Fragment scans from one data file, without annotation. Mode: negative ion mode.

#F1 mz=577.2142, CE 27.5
534.2269	15
533.2241	96
125.0236	18
113.0234	56
101.0232	18
99.0077	21
89.0232	29
87.0077	16
85.0283	59
83.0126	10
75.0075	54
71.0126	55
59.0126	100
57.0332	13

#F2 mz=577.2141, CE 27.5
534.2278	17
533.2242	100
113.0234	60
101.0231	12
99.0076	20
95.0127	9
87.0076	16
85.0282	53
75.0075	46
73.0284	9
72.9919	10
71.0125	46
59.0126	58
57.0332	11

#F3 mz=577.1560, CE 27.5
577.1580	16
457.1350	19
439.1241	15
219.0297	9
193.0501	6
191.0345	5
163.0391	69
145.0285	5
137.0234	58
125.0234	5
119.0491	100
93.0333	54
72.9918	29
59.0125	5

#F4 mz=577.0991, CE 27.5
241.0504	13
229.0501	8
201.0551	8
178.9979	100
169.0135	16
151.0028	34
137.0237	5
125.0234	14
107.0128	15
85.0283	6
83.0126	8
71.0126	6
63.0227	10
59.0126	12

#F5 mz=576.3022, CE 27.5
279.2237	3
278.2208	5
277.2170	3
225.0072	4
164.9859	3
94.9796	5
80.9639	21
79.9561	3
71.0125	3
69.9569	2
61.9870	100
59.0125	2

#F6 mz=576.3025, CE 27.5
279.2233	3
278.2209	4
277.2174	3
61.9870	100

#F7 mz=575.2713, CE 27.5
575.2709	100
175.0240	5
173.0451	5
113.0234	32
101.0232	9
99.0076	9
89.0232	10
87.0074	10
85.0282	31
75.0075	28
72.9919	6
71.0125	33
59.0125	24
57.0333	5

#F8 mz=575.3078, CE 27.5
516.2889	13
515.2860	100
383.2449	18
209.1177	6
161.0449	14
113.0235	16
101.0232	27
96.9588	6
89.0231	14
85.0282	18
73.0282	15
71.0126	40
61.9870	24
59.0126	32

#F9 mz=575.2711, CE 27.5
575.2698	100
113.0234	30
111.0077	6
101.0232	7
99.0077	9
95.0127	5
87.0076	9
85.0283	34
83.0127	5
75.0075	28
73.0283	5
71.0126	27
59.0125	24
57.0332	6

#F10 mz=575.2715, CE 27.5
575.2709	100
152.0107	6
113.0234	25
108.0204	5
101.0233	6
99.0076	8
89.0233	4
87.0076	6
85.0283	29
75.0075	22
72.9919	5
71.0126	23
59.0126	13
57.0333	5

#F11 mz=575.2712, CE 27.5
575.2703	100
125.0234	18
113.0233	31
101.0233	7
99.0076	11
89.0231	7
87.0076	10
85.0282	34
83.0125	6
75.0075	26
72.9918	7
71.0126	30
59.0125	23
57.0333	10

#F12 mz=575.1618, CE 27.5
471.1507	73
309.0824	32
267.0722	89
249.0616	29
209.1178	25
125.0234	21
113.0233	54
99.0076	20
96.9589	20
89.0231	19
85.0283	79
75.0075	31
71.0126	52
59.0125	100

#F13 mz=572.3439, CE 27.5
513.3223	8
512.3229	76
350.2704	11
179.0547	16
161.0444	13
131.0341	10
119.0340	30
113.0234	26
101.0234	59
89.0232	75
85.0282	11
72.9916	11
71.0126	74
59.0125	100

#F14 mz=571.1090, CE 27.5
321.0244	10
207.0850	27
207.0656	47
206.0813	40
193.0132	29
169.0134	13
165.0548	88
164.0706	20
147.0441	100
137.0233	7
125.0235	18
96.9588	38
59.0125	34
58.0284	9

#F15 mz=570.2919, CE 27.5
545.1110	2
284.0313	3
256.0341	2
255.0307	2
121.0284	3
61.9870	100

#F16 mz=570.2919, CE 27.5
61.9870	100

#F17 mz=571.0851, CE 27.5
571.0856	100
546.1107	9
545.1071	50
483.0684	17
457.0902	22
379.0430	17
369.0750	8
353.0635	17
295.0604	9
265.0482	13
205.0111	10
197.0606	9
187.0004	16
121.0285	67

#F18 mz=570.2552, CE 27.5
484.2566	10
466.2445	35
361.1653	16
304.1921	18
178.9978	16
151.0025	9
113.0233	30
101.0232	23
89.0230	19
85.0281	15
83.0124	10
73.0281	24
71.0125	50
59.0125	100

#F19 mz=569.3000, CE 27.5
569.3002	100
299.0444	4
225.0069	16
164.9855	14
152.9851	5
148.9905	6
134.9748	5
106.9798	3
94.9796	16
87.0075	3
80.9639	70
79.9562	11
78.9846	7
71.0125	7

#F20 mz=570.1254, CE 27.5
207.0850	5
206.0818	100
193.0138	13
169.0130	3
164.0708	48
151.0034	3
147.0444	14
125.0232	8
85.0284	4
75.0077	4
71.0904	5
70.0287	4
59.0125	7
58.0285	27

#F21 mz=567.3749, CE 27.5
508.3567	12
507.3541	91
345.3009	36
195.0656	36
161.0447	17
151.0757	17
119.0341	22
113.0234	24
101.0233	36
89.0233	44
85.0282	18
71.0126	54
61.9871	20
59.0125	100

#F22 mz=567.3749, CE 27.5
508.3576	16
507.3536	100
345.3008	8
161.0449	9
113.0233	18
101.0232	27
99.0077	6
89.0231	7
85.0282	17
83.0124	7
73.0282	11
71.0126	34
61.9870	13
59.0125	54

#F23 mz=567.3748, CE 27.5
523.2460	7
508.3585	13
507.3536	100
345.3005	7
161.0447	11
113.0234	18
101.0232	25
99.0077	6
89.0233	9
85.0282	21
75.0075	6
73.0281	12
71.0126	34
59.0125	79

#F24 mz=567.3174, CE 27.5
567.3173	100
537.2701	9
493.2807	25
478.2570	11
205.0500	23
195.0657	39
190.0264	12
163.0394	9
151.0755	10
149.0235	16
147.0078	14
135.0442	9
121.0285	11
93.0333	9

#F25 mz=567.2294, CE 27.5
524.2427	12
523.2394	100
507.3531	46
161.0448	8
113.0233	39
101.0232	23
99.0076	15
89.0233	9
87.0074	9
85.0283	47
75.0075	37
73.0282	10
71.0126	44
59.0125	72

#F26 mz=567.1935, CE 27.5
524.2076	13
523.2032	100
405.1554	6
311.1043	11
152.0107	7
113.0233	40
101.0233	8
99.0076	13
87.0076	11
85.0283	42
75.0075	39
71.0126	28
59.0125	41
57.0332	9

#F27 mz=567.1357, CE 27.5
567.1356	67
447.1143	16
429.1037	21
311.1035	10
153.0187	6
152.0106	100
137.0235	26
121.0286	6
109.0287	9
108.0206	50
93.0333	15
85.0282	10
71.0125	7
59.0125	8

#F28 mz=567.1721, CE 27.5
523.2373	10
405.1913	7
315.1243	6
125.0235	11
113.0236	10
101.0233	5
89.0232	14
88.9868	100
87.0076	5
85.0282	14
75.0075	9
71.0125	15
60.9918	14
59.0125	24

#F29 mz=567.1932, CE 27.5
429.1045	27
267.0721	100
249.0613	42
175.1120	28
152.0109	30
137.0235	42
125.0233	18
113.0234	63
93.0334	31
87.0074	20
85.0283	51
75.0075	29
71.0126	55
59.0125	80

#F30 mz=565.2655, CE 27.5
565.2643	8
263.0923	3
251.0922	10
233.0815	25
223.0975	3
210.0844	5
209.0813	100
165.0912	35
125.0598	6
125.0235	5
123.0804	3
81.0333	7

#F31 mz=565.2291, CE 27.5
362.1686	12
361.1655	100
346.1420	9
315.1241	3
179.0706	8
165.0549	27
161.0602	2
147.0442	6
137.0236	3
123.0448	2
122.0363	10
121.0284	14
109.0283	5

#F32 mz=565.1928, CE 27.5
523.3470	20
505.3369	42
504.3265	12
301.1082	52
286.0845	12
271.0610	12
125.0236	10
121.0285	11
113.0233	19
101.0234	11
89.0231	10
85.0283	18
71.0126	28
59.0126	100

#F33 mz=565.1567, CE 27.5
548.1497	7
547.1458	62
439.0880	33
313.0565	50
233.0816	18
211.0241	5
169.0134	60
151.0028	7
125.0234	100
123.0076	7
107.0127	7
71.0126	6
59.0125	9
57.0332	9

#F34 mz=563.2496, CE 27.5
563.2497	6
249.0759	2
237.0765	9
219.0658	24
209.0817	2
196.0689	5
195.0656	100
151.0755	36
125.0234	5
111.0440	5
109.0647	3
81.0334	5

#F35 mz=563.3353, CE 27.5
563.3325	8
409.2358	17
391.2257	24
307.0945	7
256.2366	9
255.2327	100
171.1019	47
152.9949	63
96.9685	7
78.9578	86

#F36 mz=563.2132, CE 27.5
330.1426	10
329.1393	100
178.0627	8
177.0547	6
175.0756	24
173.0596	3
164.0470	5
163.0390	5
161.0597	8
160.0520	29
159.0443	9
158.0361	3
150.0312	6
121.0284	4

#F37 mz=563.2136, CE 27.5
503.1922	16
341.1392	62
190.0628	13
189.0548	12
161.0445	14
160.0520	12
113.0233	32
101.0232	59
89.0232	19
85.0282	13
83.0126	20
73.0282	51
71.0125	60
59.0125	100

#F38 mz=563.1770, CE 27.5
299.0925	4
121.0285	6
59.0125	100

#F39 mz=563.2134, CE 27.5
330.1426	11
329.1393	100
178.0629	6
177.0548	7
175.0757	25
173.0601	4
164.0471	5
163.0392	6
161.0601	8
160.0522	27
159.0443	10
150.0314	6
121.0284	4
59.0125	3

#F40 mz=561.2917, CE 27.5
561.2870	23
307.1918	37
289.1811	61
253.0935	35
245.1910	23
209.1176	42
125.0233	22
113.0233	23
101.0232	24
89.0230	26
85.0285	42
71.0127	37
61.9870	36
59.0125	100

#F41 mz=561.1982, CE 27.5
358.1367	8
357.1344	81
249.1131	9
205.1237	5
151.0393	100
149.0449	13
136.0157	84
121.0285	6
113.0232	7
101.0233	13
89.0233	12
73.0282	15
71.0126	15
59.0126	40

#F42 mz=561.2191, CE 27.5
561.2197	62
429.1763	47
249.1130	87
205.1228	75
179.0554	16
161.1327	21
149.0446	100
119.0340	27
113.0234	20
101.0233	31
96.9589	19
89.0232	88
71.0125	53
59.0125	94

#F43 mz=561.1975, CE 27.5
358.1377	12
357.1343	100
342.1106	5
221.0815	3
209.0810	3
147.0443	4
137.0599	10
136.0519	3
123.0443	5
122.0364	12
121.0285	8
83.0126	56
59.0125	6
55.0175	3

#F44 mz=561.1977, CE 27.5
358.1374	12
357.1341	100
342.1106	6
221.0812	4
209.0812	3
161.0596	2
147.0441	4
137.0597	10
136.0522	2
123.0443	5
122.0363	11
121.0284	7
83.0126	55
59.0125	3

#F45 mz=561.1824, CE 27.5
561.1824	100
385.0933	5
193.0502	5
113.0233	38
101.0232	8
99.0076	16
95.0125	5
87.0076	11
85.0283	44
75.0075	37
72.9919	8
71.0126	40
59.0126	17
57.0333	6

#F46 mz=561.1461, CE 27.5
561.1443	12
335.0620	36
309.0829	43
291.0721	17
267.0722	100
249.0616	14
113.0234	43
99.0076	11
89.0232	9
87.0076	10
85.0283	34
75.0075	18
71.0126	26
59.0125	85

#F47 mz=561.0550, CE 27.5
399.0718	2
113.0233	5
99.0075	2
96.9589	100
85.0283	6
79.9561	2
75.0075	10
72.9918	3
71.0126	5
59.0126	4

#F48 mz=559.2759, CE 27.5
559.2755	100
541.2643	8
309.2077	13
249.0616	18
197.1177	38
113.0233	28
111.0805	8
99.0076	16
87.0076	8
85.0283	28
75.0075	27
72.9917	7
71.0125	24
59.0125	31

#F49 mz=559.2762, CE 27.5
559.2755	100
309.2080	5
197.1177	10
113.0234	31
101.0233	5
99.0076	10
89.0231	6
87.0074	8
85.0282	27
75.0075	24
72.9919	6
71.0126	26
59.0125	19
57.0332	5

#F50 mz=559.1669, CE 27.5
499.1819	4
455.1924	10
267.0720	25
249.0614	5
205.1228	3
173.0446	5
138.0267	4
137.0234	100
113.0233	9
93.0333	47
85.0282	7
75.0074	6
71.0125	7
59.0125	16

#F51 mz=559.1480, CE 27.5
413.1089	100
267.0721	69
249.0613	14
163.0392	37
145.0286	49
119.0492	33
117.0335	12
113.0234	36
101.0233	13
89.0232	15
85.0282	28
75.0074	16
71.0125	33
59.0125	46

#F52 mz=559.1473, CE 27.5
413.1088	100
267.0720	74
163.0392	45
151.0027	16
145.0287	52
119.0492	41
117.0336	15
113.0234	44
101.0233	18
89.0232	18
85.0283	37
75.0074	20
71.0125	46
59.0125	71

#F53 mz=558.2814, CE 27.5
477.2821	3
476.2780	22
280.2361	8
279.2328	100
214.0481	3
196.0373	4
140.0109	3
78.9577	12

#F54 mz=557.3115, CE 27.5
557.3104	66
521.3334	20
336.2265	14
335.2230	100
169.0132	11
152.9947	15
125.0236	33
113.0236	12
101.0234	14
89.0235	13
85.0282	16
78.9579	11
71.0125	21
59.0125	95

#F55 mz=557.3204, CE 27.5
483.3179	10
482.3153	4
481.3110	2
258.2422	3
257.2392	8
256.2361	11
255.2327	7
78.9577	4
61.9870	100
59.0125	4

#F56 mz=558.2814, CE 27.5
477.2803	6
476.2781	61
280.2362	8
279.2329	100
196.0373	15
152.9947	3
140.0108	7
78.9578	33

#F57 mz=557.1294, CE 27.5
557.1304	100
466.0751	39
449.0729	46
313.0571	19
193.9851	40
169.0134	71
168.0057	23
152.0108	21
125.0234	60
123.0078	23
108.0207	13
107.0126	15
96.9589	16
59.0125	26

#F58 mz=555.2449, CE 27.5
179.0553	12
165.0397	4
161.0237	11
143.0340	3
125.0235	27
119.0340	16
113.0234	13
101.0233	15
89.0232	43
85.0282	5
72.9919	3
71.0126	29
59.0125	100
57.0333	5

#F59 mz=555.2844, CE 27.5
555.2844	100
299.0444	4
225.0071	16
164.9854	13
152.9856	7
148.9904	6
134.9746	5
122.9747	4
106.9795	4
94.9796	19
80.9639	76
79.9561	11
78.9846	6
71.0125	9

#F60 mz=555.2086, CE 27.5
555.2082	100
417.1560	17
375.1458	7
331.1545	6
319.1190	15
231.1390	12
169.0135	10
151.0027	4
135.0802	8
125.0235	9
123.0078	5
101.0231	4
71.0124	5
59.0125	64

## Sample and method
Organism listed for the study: Indigofera bungeana
Mass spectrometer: Q Exactive
Title: Reference metabolome of Indigofera bungeana, several tissues, redundant spectra removed
